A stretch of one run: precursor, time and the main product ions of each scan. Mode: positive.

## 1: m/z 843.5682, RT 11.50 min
0-8%: m/z 707.4130, 708.4835
8-33%: m/z 158.9650, 226.9510, 707.4923, 709.5981
33-100%: m/z 707.5916, 708.5963

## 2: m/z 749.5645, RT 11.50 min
0-8%: m/z 135.0000, 146.9794
8-33%: m/z 226.9500, 270.9776, 683.5811
33-100%: m/z 681.5804, 682.5850

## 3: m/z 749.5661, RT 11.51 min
0-8%: m/z 146.9827, 158.9646, 204.9926, 270.9376, 679.5470, 682.4815, 683.5062
8-33%: m/z 135.0031, 226.9440, 270.9810, 683.6002
33-100%: m/z 681.5820, 682.5852

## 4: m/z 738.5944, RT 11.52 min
0-8%: m/z 330.0606, 670.3242, 670.4210, 672.5313, 675.5409
8-33%: m/z 226.9511, 670.4857, 671.5385, 672.6016
33-100%: m/z 670.6087, 671.6030, 674.6084

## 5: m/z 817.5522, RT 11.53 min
0-8%: m/z 135.0016, 146.9690, 200.9510, 276.9450, 294.9309, 340.0488, 362.9281, 543.5280, 683.3751, 685.3669
8-33%: m/z 158.9655, 226.9532, 270.9737, 681.4656, 682.5026, 682.5723, 683.5872
33-100%: m/z 681.5718

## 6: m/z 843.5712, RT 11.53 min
0-8%: m/z 162.0510, 162.9951, 198.9925, 200.9521, 226.9279, 301.1358, 366.9441, 531.4469, 674.5569, 706.5385, 710.5917, 841.6855
8-33%: m/z 158.9610, 226.9539, 228.9531, 298.9838, 706.6384, 709.6064
33-100%: m/z 707.5958, 708.5973

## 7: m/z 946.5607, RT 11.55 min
0-8%: m/z 135.0011, 146.9695, 158.9330, 200.9512, 226.8554, 268.9509, 294.9417, 336.9270, 472.9001, 627.4787, 671.6100, 675.6243, 752.5460, 808.5385, 810.4789, 811.5440, 811.6080, 812.6058, 879.6887
8-33%: m/z 146.9843, 226.9194, 674.6019, 751.5187, 810.5837, 879.7523, 880.7481
33-100%: m/z 158.9629, 226.9523

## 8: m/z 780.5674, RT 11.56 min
0-8%: m/z 158.9637, 243.9324, 270.9755, 306.9091, 340.9466, 362.9315, 644.3579, 708.5518, 708.6186, 724.4965, 777.4543
8-33%: m/z 146.9847, 184.0690, 226.9470, 437.1722, 599.4745, 644.4729, 645.5358, 646.6092, 709.6000
33-100%: m/z 644.5894, 645.6005

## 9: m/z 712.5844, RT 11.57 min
0-8%: m/z 158.9573, 234.9866, 302.9847, 345.1902, 374.2277, 442.2574, 529.0547, 644.3434, 644.4704, 645.4402, 646.4023, 646.4601
8-33%: m/z 226.9503, 304.9778, 645.5090, 646.5883
33-100%: m/z 644.5917, 645.5920

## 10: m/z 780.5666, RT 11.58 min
0-8%: m/z 135.0023, 174.9620, 195.9490, 200.9586, 373.2068, 644.4719, 646.5567, 690.8428
8-33%: m/z 146.9828, 176.0694, 226.9486, 645.5923, 646.6036, 708.5917, 709.6052
33-100%: m/z 644.5936

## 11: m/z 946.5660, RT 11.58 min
0-8%: m/z 226.8819, 270.9672, 294.9310, 298.0293, 374.2116, 400.0839, 474.9228, 628.5471, 670.6057, 674.5800, 751.3962, 751.4970, 752.5038, 811.5346, 811.5790, 811.6230
8-33%: m/z 146.9817, 158.9612, 216.9251, 627.5396, 751.5225, 810.5913, 879.6836, 879.7468, 880.7287
33-100%: m/z 226.9479

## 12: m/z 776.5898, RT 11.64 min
0-8%: m/z 158.9483, 171.0022, 184.0692, 200.9366, 200.9516, 228.9542, 298.0215, 350.9761, 382.7857, 438.1172, 644.4786, 706.6175, 708.3998, 708.4723, 709.5233
8-33%: m/z 158.9677, 226.9495, 644.5967, 709.5814
33-100%: m/z 707.6049, 708.6011

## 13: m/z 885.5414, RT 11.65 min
0-8%: m/z 132.9851, 134.9897, 162.0484, 216.9235, 225.0046, 362.9312, 409.9941, 474.9488, 478.8936, 498.9038, 624.9044, 650.9964, 682.5609, 682.5997
8-33%: m/z 270.9742, 681.5856
33-100%: m/z 158.9641, 226.9510

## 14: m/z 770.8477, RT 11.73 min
8-33%: m/z 158.9632, 294.9389, 362.9200
33-100%: m/z 226.9500

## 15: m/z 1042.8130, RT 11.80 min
0-8%: m/z 158.9639, 227.9580, 249.2312, 294.9041, 298.0262, 314.9766, 420.8723, 430.8260, 431.9004, 501.9338, 566.8603, 634.8484, 641.3250, 905.7087
8-33%: m/z 294.9314, 363.9312, 498.8582, 498.9115, 905.7565, 906.7573
33-100%: m/z 226.9502, 362.9283, 430.9125

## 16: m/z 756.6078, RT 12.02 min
0-8%: m/z 148.9639, 158.9630, 200.9573, 216.9230, 226.9146, 348.9859, 486.9803, 670.6208, 691.6505, 711.6057
8-33%: m/z 184.0714, 226.9471, 690.6231
33-100%: m/z 688.6175, 689.6193

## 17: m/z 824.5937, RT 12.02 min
0-8%: m/z 216.9068, 688.4271, 688.4766, 689.5117
8-33%: m/z 158.9637, 226.9475, 690.6263
33-100%: m/z 688.6199, 689.6069

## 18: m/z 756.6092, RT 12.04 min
0-8%: m/z 158.9676, 344.2567, 416.9565, 689.4968, 690.5593, 691.6425
8-33%: m/z 184.0741, 216.9209, 226.9571, 690.6359
33-100%: m/z 688.6167, 689.6259

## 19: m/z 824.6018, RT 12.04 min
0-8%: m/z 184.0752, 200.9522, 216.9164, 362.9237, 690.5931
8-33%: m/z 226.9500, 689.5575, 690.6398
33-100%: m/z 688.6229, 689.6166

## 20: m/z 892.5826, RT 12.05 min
0-8%: m/z 193.0095, 200.9471, 216.9075, 216.9344, 227.9511, 342.9466, 362.8839, 396.9326, 430.9075, 688.5385, 811.6154, 889.5699
8-33%: m/z 352.8969, 420.8920, 688.6270, 689.6232
33-100%: m/z 158.9620, 226.9493

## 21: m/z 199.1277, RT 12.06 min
0-8%: m/z 95.0612, 111.0520, 153.0490, 153.0735, 154.0455, 154.0671, 159.0567, 178.0717
8-33%: m/z 169.0756, 170.0878, 171.0715, 182.1140, 183.1081
33-100%: m/z 181.1153

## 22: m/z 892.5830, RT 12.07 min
0-8%: m/z 200.9520, 216.9272, 312.0521, 348.9962, 418.9599, 420.8748, 614.2281, 689.6378, 690.6464
8-33%: m/z 362.9330, 688.6119
33-100%: m/z 158.9644, 226.9494

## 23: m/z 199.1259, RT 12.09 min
0-8%: m/z 123.0299, 137.0523, 153.0773, 155.0245, 156.0752, 170.0925, 171.0219, 185.1074
8-33%: m/z 153.0447, 169.0387, 169.0750, 173.0368, 182.1146
33-100%: m/z 181.1129

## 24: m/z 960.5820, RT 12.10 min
0-8%: m/z 146.9699, 227.9539, 265.1926, 346.0238, 352.8610, 354.8912, 357.2283, 362.9022, 362.9350, 422.8955, 690.4661
8-33%: m/z 158.9637, 216.9242, 270.9723, 294.9266, 352.8996, 420.8853, 430.9053, 488.8623, 688.6246, 810.5859
33-100%: m/z 226.9478

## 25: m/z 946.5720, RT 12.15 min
0-8%: m/z 164.9906, 200.9414, 336.9277, 606.5364, 625.4591, 628.4679, 749.4969, 808.5065, 809.5883, 880.5210, 880.5511
8-33%: m/z 226.9508, 605.5544, 627.5370, 628.5303, 751.4529, 751.5249, 752.5294, 753.5272, 808.5974, 812.6124
33-100%: m/z 146.9830, 810.5967, 811.6087

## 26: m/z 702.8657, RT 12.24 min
0-8%: m/z 227.9540, 294.9405
8-33%: m/z 158.9634, 362.9257, 430.9109
33-100%: m/z 184.0733, 226.9516

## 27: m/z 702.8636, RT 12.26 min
0-8%: m/z 294.9388
8-33%: m/z 158.9629, 362.9229, 430.9107
33-100%: m/z 184.0721, 226.9506

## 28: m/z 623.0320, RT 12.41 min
0-8%: m/z 204.9693, 287.9495, 290.9311, 291.9283, 329.9560, 353.9576, 395.9677, 475.9321, 476.9964, 478.9845, 559.0224
8-33%: m/z 289.9388, 331.9522, 351.9619, 393.9689, 413.9781, 415.9712, 455.9865, 457.9803, 475.9905, 541.0062, 558.0144
33-100%: m/z 477.9799, 540.0067, 623.0339

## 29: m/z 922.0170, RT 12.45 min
0-8%: m/z 109.0957, 158.9592, 184.0713, 226.9402, 236.9144, 238.9133, 240.9219, 250.9415, 288.9157, 302.1483, 398.8272, 554.7485
8-33%: m/z 301.1415
33-100%: m/z 922.0107

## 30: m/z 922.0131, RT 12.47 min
0-8%: m/z 232.9224, 236.8840, 302.1383, 564.7807, 565.9490, 790.0026, 800.4052, 892.6668
8-33%: m/z 301.1341
33-100%: m/z 922.0206

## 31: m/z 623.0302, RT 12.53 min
0-8%: m/z 245.9395, 287.9467, 289.9428, 333.9499, 353.9578, 457.9831
8-33%: m/z 331.9491, 351.9482, 393.9673, 413.9731, 415.9750, 455.9888, 475.9934, 541.0057
33-100%: m/z 477.9895, 540.0056, 558.0164, 623.0322

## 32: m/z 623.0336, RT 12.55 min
0-8%: m/z 125.9905, 287.9501, 289.9441, 290.9276, 291.9401, 292.9219, 311.9439, 329.9569, 333.9466, 351.9571, 353.9546, 457.9819, 478.9897
8-33%: m/z 331.9536, 393.9708, 413.9767, 415.9741, 455.9881, 475.9909, 541.0109, 558.0149
33-100%: m/z 477.9891, 540.0073, 623.0325

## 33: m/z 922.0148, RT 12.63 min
0-8%: m/z 178.9411, 178.9632, 200.9095, 210.9718, 248.8916, 288.0392, 302.1480, 304.2657, 341.9325, 622.0499, 623.0381, 668.5597, 677.9307, 677.9950, 693.3588, 729.9345, 790.0046, 791.0209, 805.7983, 899.9824, 905.5524, 911.2681
8-33%: m/z 301.1231, 301.1400
33-100%: m/z 922.0183

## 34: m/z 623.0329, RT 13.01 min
0-8%: m/z 287.9475, 289.9453, 291.9392, 311.9484, 329.9586, 333.9457, 353.9545, 373.9659, 395.9693, 457.9830, 478.9799, 559.0229
8-33%: m/z 331.9519, 351.9618, 393.9708, 413.9757, 415.9719, 455.9883, 475.9950, 541.0084
33-100%: m/z 477.9886, 540.0073, 558.0166, 623.0316

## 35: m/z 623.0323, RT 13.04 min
0-8%: m/z 290.9277, 291.9378, 353.9574, 395.9686, 457.9817, 478.9843, 559.0200
8-33%: m/z 289.9407, 331.9529, 351.9593, 393.9706, 413.9774, 415.9727, 455.9846, 475.9946, 541.0107
33-100%: m/z 477.9893, 540.0059, 558.0163, 623.0310

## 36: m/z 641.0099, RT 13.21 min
8-33%: m/z 279.4856, 526.7181
33-100%: m/z 602.0349, 603.0277

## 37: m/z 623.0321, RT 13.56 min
0-8%: m/z 125.9921, 269.9364, 287.9487, 290.9289, 291.9353, 329.9564, 333.9483, 353.9566, 373.9638, 457.9832, 478.9864, 559.0173
8-33%: m/z 289.9432, 331.9518, 351.9613, 393.9700, 413.9750, 415.9739, 455.9886, 475.9925, 541.0122
33-100%: m/z 477.9891, 540.0068, 558.0171, 623.0328

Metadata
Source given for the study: animalia
Acquired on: maXis
Preparation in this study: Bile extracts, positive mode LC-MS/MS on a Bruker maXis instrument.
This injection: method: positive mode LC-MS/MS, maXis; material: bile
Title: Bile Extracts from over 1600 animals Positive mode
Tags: Bile Acids, Animals, Bile Salts
